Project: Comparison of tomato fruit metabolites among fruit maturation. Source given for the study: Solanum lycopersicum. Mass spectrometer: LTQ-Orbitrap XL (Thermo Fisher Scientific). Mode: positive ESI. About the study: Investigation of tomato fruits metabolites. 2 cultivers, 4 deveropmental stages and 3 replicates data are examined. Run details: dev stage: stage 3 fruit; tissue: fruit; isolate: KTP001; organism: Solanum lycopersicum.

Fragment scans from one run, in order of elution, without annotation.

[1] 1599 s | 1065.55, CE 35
>30%:
417.20, 579.16, 741.17
5-30%:
399.26, 418.35, 435.22, 580.21, 742.30, 903.09, 904.31
<5%:
324.84, 436.18, 543.41, 561.19, 877.98, 881.36, 882.53, 884.98, 1029.10, 1038.54, 1047.56

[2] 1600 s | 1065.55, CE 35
>30%:
417.16, 579.10
5-30%:
399.24, 435.16, 561.29, 741.37, 902.77, 903.39, 1046.53
<5%:
324.86, 740.75, 1029.31, 1037.51

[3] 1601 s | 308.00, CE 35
>30%:
243.89, 265.81, 279.88, 307.96
5-30%:
201.89, 245.06, 289.94
<5%:
174.91, 207.99, 208.90, 281.02, 290.99

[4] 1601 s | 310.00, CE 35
>30%:
245.93, 267.84, 281.89, 309.87
5-30%:
203.88, 243.98, 246.89, 292.17
<5%:
113.92, 176.60, 201.87, 207.97, 208.88, 209.90, 245.14, 268.94

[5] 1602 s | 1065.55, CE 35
>30%:
417.23, 579.33
5-30%:
399.31, 435.05, 578.72, 723.19, 741.15, 903.10
<5%:
324.77, 561.31, 901.60, 994.24, 1046.58

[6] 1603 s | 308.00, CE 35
>30%:
243.93, 265.88, 279.91, 307.93
5-30%:
201.92, 244.99, 290.05
<5%:
174.97, 207.95, 209.03, 291.01

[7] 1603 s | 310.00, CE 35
>30%:
267.81, 281.91, 309.89
5-30%:
201.92, 203.90, 243.89, 245.98, 292.01
<5%:
113.94, 208.03, 209.02, 245.27, 246.88, 293.11

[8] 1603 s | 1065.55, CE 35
>30%:
417.21, 579.19, 741.12
5-30%:
418.19, 435.12, 580.27, 705.13, 742.32, 903.30
<5%:
399.13, 400.40, 436.29, 543.31, 561.29, 856.59, 882.25, 902.70, 904.05, 948.54, 994.55, 995.61, 1037.63

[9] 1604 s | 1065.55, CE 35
>30%:
417.16, 579.12
5-30%:
399.26, 435.18, 741.32, 902.47, 903.20
<5%:
324.89, 543.23, 705.07, 740.60, 885.02, 994.58, 1037.54, 1047.49

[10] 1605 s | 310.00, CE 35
>30%:
245.97, 267.91, 281.91, 309.91
5-30%:
201.85, 203.96, 243.88, 292.08
<5%:
113.77, 176.82, 207.99, 209.03, 209.97, 245.00, 246.99

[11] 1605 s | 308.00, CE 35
>30%:
243.93, 265.85, 279.98, 307.87
5-30%:
201.86, 244.95, 290.16
<5%:
174.92, 208.05, 209.01, 291.03

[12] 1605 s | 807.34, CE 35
>30%:
775.14
5-30%:
613.19, 645.11, 684.05
<5%:
652.25

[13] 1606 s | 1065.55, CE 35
>30%:
417.18, 579.19
5-30%:
435.25, 741.25, 903.22
<5%:
324.90, 399.38, 560.92, 740.64, 884.60, 885.30, 1047.49

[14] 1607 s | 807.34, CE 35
>30%:
775.20
5-30%:
613.23, 645.17
<5%:
652.10, 684.11

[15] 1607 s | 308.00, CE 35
>30%:
243.94, 265.77, 279.87, 307.90
5-30%:
201.92, 208.99, 245.08, 290.11
<5%:
179.72, 207.96, 281.02, 290.93

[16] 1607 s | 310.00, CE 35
>30%:
245.92, 267.85, 281.91, 309.93
5-30%:
203.98, 243.95
<5%:
113.82, 201.91, 207.98, 209.03, 245.07, 246.91, 292.04

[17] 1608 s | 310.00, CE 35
>30%:
245.95, 267.80, 281.93, 309.91
5-30%:
113.83, 203.87, 243.95, 292.11
<5%:
201.92, 208.01, 208.89, 246.93, 293.01

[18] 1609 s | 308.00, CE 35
>30%:
243.95, 265.80, 279.91, 307.92
5-30%:
201.91, 245.00, 290.06
<5%:
174.97, 179.95, 207.94, 209.03, 263.02, 280.89, 291.08

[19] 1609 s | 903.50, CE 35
>30%:
417.22, 741.23
5-30%:
273.10, 399.26, 435.23, 579.24, 597.30
<5%:
255.18

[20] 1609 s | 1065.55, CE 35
>30%:
417.25, 579.31, 741.10
5-30%:
399.25, 435.17, 578.63, 903.21
<5%:
561.16, 885.09, 1032.58, 1037.54

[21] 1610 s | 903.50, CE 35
>30%:
417.24, 741.21
5-30%:
273.17, 399.25, 435.21, 579.26, 597.22
<5%:
255.11

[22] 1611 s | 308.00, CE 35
>30%:
243.86, 265.82, 279.89, 307.92
5-30%:
201.91, 245.06, 290.20
<5%:
174.81, 207.94, 209.01, 262.64, 273.07, 291.09

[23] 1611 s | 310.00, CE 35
>30%:
245.93, 267.86, 281.90, 309.87
5-30%:
203.95, 243.98, 292.04
<5%:
113.90, 176.86, 201.90, 207.91, 209.07, 211.01, 246.90, 265.14

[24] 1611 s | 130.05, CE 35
>30%:
83.75, 129.82
<5%:
101.82, 111.86

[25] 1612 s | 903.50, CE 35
>30%:
417.21, 741.18
5-30%:
273.09, 399.24, 435.18, 579.18, 597.26
<5%:
255.17

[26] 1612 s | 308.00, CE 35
>30%:
243.91, 265.89, 279.91, 307.94
5-30%:
201.90, 208.98, 245.05, 289.99
<5%:
174.73, 281.01, 290.95

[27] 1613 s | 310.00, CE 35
>30%:
245.92, 267.79, 281.86, 309.88
5-30%:
203.86, 243.87, 292.05
<5%:
113.85, 201.83, 207.96, 208.86, 244.96, 246.89, 265.01

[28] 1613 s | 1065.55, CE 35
>30%:
417.22, 579.23
5-30%:
399.30, 435.10, 578.52, 723.07, 741.26, 885.12, 902.96
<5%:
325.11, 543.39, 561.17, 903.60, 1037.56, 1047.52

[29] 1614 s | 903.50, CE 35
>30%:
417.22, 741.18
5-30%:
273.22, 399.17, 435.17, 579.24, 597.32
<5%:
255.23, 561.22

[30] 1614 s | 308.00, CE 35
>30%:
243.90, 265.89, 279.91, 307.86
5-30%:
201.86, 244.98, 290.12
<5%:
174.82, 208.02, 208.93, 280.72, 290.92

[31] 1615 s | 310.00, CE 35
>30%:
245.94, 267.85, 281.86, 309.89
5-30%:
203.89, 243.87, 246.91, 292.01
<5%:
113.88, 201.90, 209.05, 210.89, 245.26

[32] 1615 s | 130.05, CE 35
>30%:
83.80, 129.84
<5%:
101.93, 111.87

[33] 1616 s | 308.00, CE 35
>30%:
243.89, 265.89, 279.89, 307.91
5-30%:
201.82, 209.05, 244.83, 290.01
<5%:
174.85, 208.25, 280.84, 290.99

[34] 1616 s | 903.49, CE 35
>30%:
417.25, 741.25
5-30%:
273.10, 399.31, 435.19, 579.24, 597.18
<5%:
255.13

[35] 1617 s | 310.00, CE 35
>30%:
245.98, 267.84, 281.88, 309.93
5-30%:
203.88, 243.90, 292.04
<5%:
202.00, 208.02, 208.93, 245.01, 247.00

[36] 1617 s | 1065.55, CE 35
>30%:
417.15, 579.15
5-30%:
399.31, 435.18, 741.07, 903.21
<5%:
325.16, 543.42, 561.37, 597.14, 885.08, 948.36, 994.61

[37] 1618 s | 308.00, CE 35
>30%:
243.89, 265.79, 279.88, 307.96
5-30%:
201.89, 209.05, 244.97, 289.99
<5%:
174.82, 208.00, 266.80, 280.82, 290.96

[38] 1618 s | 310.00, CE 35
>30%:
245.94, 267.92, 281.89, 309.90
5-30%:
203.85, 243.95, 246.91, 292.00
<5%:
113.87, 176.90, 201.86, 207.99, 208.99, 245.08

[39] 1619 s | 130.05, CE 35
>30%:
83.78, 129.85
<5%:
101.94, 111.92

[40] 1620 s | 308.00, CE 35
>30%:
243.94, 265.87, 279.94, 307.95
5-30%:
201.92, 209.00, 244.94, 290.05
<5%:
179.68, 207.91, 222.82, 272.42, 291.10

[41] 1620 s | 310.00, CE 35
>30%:
245.95, 267.83, 281.95, 309.89
5-30%:
203.81, 243.91, 247.02, 292.05
<5%:
113.85, 176.91, 201.89, 207.95, 209.00, 210.99, 245.25, 265.14, 293.03

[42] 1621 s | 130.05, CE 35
>30%:
83.81, 129.84
<5%:
101.97, 111.91

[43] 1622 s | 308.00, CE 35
>30%:
243.94, 265.89, 279.92, 307.92
5-30%:
201.87, 207.98, 209.02, 244.93, 290.14
<5%:
174.90, 280.72, 291.10

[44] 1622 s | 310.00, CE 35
>30%:
245.96, 267.83, 281.88, 309.92
5-30%:
203.93, 243.92, 246.98, 291.97
<5%:
113.81, 176.76, 201.97, 207.94, 208.88, 244.89

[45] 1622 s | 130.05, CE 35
>30%:
83.79, 129.86
<5%:
101.93, 111.95

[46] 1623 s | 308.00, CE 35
>30%:
243.93, 265.85, 279.91, 307.90
5-30%:
201.77, 245.01, 290.05
<5%:
174.78, 208.00, 208.98, 280.90, 291.04

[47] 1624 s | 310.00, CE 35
>30%:
267.91, 281.94, 309.93
5-30%:
203.82, 243.93, 245.94, 247.01, 292.19
<5%:
113.80, 201.83, 208.01, 209.01, 245.31

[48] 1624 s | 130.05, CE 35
>30%:
83.83, 129.85
<5%:
101.89, 111.87

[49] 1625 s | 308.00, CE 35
>30%:
243.90, 265.83, 279.88, 307.98
5-30%:
201.87, 244.96, 289.96
<5%:
174.87, 207.95, 208.96, 281.04

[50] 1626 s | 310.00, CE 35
>30%:
245.95, 267.84, 282.03, 309.90
5-30%:
201.83, 203.84, 243.95, 245.31, 291.98
<5%:
113.83, 208.03, 209.03, 246.99

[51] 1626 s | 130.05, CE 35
>30%:
83.77, 129.82
<5%:
101.84, 111.87

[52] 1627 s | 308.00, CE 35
>30%:
243.94, 265.90, 279.90, 307.96
5-30%:
201.95, 209.02, 244.89, 290.05
<5%:
174.78, 179.82, 207.92, 263.04, 280.80, 291.01

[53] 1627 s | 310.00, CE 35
>30%:
267.91, 281.93, 309.87
5-30%:
202.00, 203.86, 243.89, 245.31, 245.99, 246.97, 291.94
<5%:
114.03, 176.84, 210.05

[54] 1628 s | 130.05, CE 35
>30%:
83.79, 129.84
<5%:
111.90

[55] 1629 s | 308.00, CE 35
>30%:
243.91, 265.92, 279.92, 307.88
5-30%:
201.91, 208.89, 245.04, 290.02
<5%:
174.85, 207.93

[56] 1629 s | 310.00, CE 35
>30%:
246.00, 267.80, 281.87, 309.92
5-30%:
203.95, 243.96, 291.97
<5%:
113.84, 176.91, 201.91, 209.99, 244.92, 247.08

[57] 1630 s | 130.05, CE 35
>30%:
129.80
5-30%:
83.79
<5%:
101.88, 111.89

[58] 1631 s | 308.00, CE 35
>30%:
243.90, 265.78, 279.87, 307.94
5-30%:
201.96, 245.07, 290.08
<5%:
207.89, 209.00, 280.96, 290.99

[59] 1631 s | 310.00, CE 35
>30%:
245.92, 267.82, 281.88, 309.91
5-30%:
201.89, 204.00, 243.91, 292.02
<5%:
113.84, 179.98, 208.95, 245.01, 247.03, 264.95

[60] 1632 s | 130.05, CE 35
>30%:
83.78, 129.84
<5%:
102.01, 109.91, 111.94

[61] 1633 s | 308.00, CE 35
>30%:
243.94, 265.86, 279.92, 307.92
5-30%:
201.82, 209.00, 244.97, 290.12
<5%:
174.95, 207.98, 280.88, 290.99

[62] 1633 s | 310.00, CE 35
>30%:
246.00, 267.87, 281.91, 309.91
5-30%:
201.95, 203.92, 243.90, 292.03
<5%:
113.90, 207.95, 209.00, 245.35, 246.96, 293.13

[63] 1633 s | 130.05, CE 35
>30%:
83.83, 129.85
<5%:
101.87, 111.95
